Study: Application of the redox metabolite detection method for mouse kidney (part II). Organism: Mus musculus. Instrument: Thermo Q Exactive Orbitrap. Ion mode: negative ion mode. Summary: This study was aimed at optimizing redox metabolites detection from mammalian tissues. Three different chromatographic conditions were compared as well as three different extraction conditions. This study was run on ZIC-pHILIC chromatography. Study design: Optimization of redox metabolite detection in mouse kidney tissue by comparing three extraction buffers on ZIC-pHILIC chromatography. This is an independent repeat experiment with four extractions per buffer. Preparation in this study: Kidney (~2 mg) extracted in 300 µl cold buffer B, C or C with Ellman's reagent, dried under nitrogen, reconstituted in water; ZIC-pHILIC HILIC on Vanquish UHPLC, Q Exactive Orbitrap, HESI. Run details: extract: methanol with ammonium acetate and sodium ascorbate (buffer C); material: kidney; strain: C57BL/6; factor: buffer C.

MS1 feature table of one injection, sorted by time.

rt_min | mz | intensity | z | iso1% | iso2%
6.15 | 134.082 | 2.4e5 | - | - | -
6.15 | 156.013 | 2.1e5 | - | - | -
6.15 | 558.170 | 1.9e5 | 1 | 30 | -
6.15 | 129.024 | 1.8e5 | - | - | -
6.15 | 78.959 | 1.8e5 | - | - | -
6.15 | 88.040 | 1.7e5 | - | - | -
6.15 | 349.031 | 1.6e5 | - | - | -
6.15 | 339.058 | 1.2e5 | - | - | -
6.15 | 144.111 | 1.1e5 | - | - | -
6.15 | 429.152 | 9.7e4 | - | - | -
6.15 | 262.716 | 9.6e4 | - | - | -
6.15 | 137.036 | 9.5e4 | - | - | -
6.15 | 179.039 | 9.4e4 | - | - | -
6.15 | 325.114 | 9.1e4 | - | - | -
6.15 | 312.070 | 8.8e4 | - | - | -
6.15 | 213.186 | 7.9e4 | - | - | -
6.17 | 142.033 | 4.0e5 | - | - | -
6.17 | 186.023 | 3.8e5 | - | - | -
6.17 | 422.040 | 3.6e5 | 1 | 17 | -
6.17 | 283.069 | 3.4e5 | 1 | 16 | -
6.17 | 135.945 | 2.8e5 | - | - | -
6.17 | 344.036 | 2.3e5 | - | - | -
6.17 | 357.060 | 1.9e5 | 1 | 21 | -
6.17 | 218.031 | 1.4e5 | - | - | -
6.17 | 281.015 | 1.2e5 | - | - | -
6.17 | 365.056 | 1.2e5 | - | - | -
6.17 | 263.376 | 1.0e5 | - | - | -
6.17 | 287.052 | 8.3e4 | - | - | -
6.17 | 135.045 | 8.3e4 | - | - | -
6.17 | 248.023 | 7.9e4 | - | - | -
6.19 | 71.014 | 6.8e5 | - | - | -
6.19 | 373.022 | 2.3e5 | - | - | -
6.19 | 339.049 | 2.2e5 | - | - | -
6.19 | 127.004 | 1.9e5 | - | - | -
6.19 | 305.063 | 1.6e5 | - | - | -
6.19 | 142.051 | 1.0e5 | - | - | -
6.19 | 114.020 | 9.7e4 | - | - | -
6.19 | 294.102 | 9.5e4 | - | - | -
6.19 | 170.046 | 9.2e4 | - | - | -
6.19 | 122.025 | 8.9e4 | - | - | -
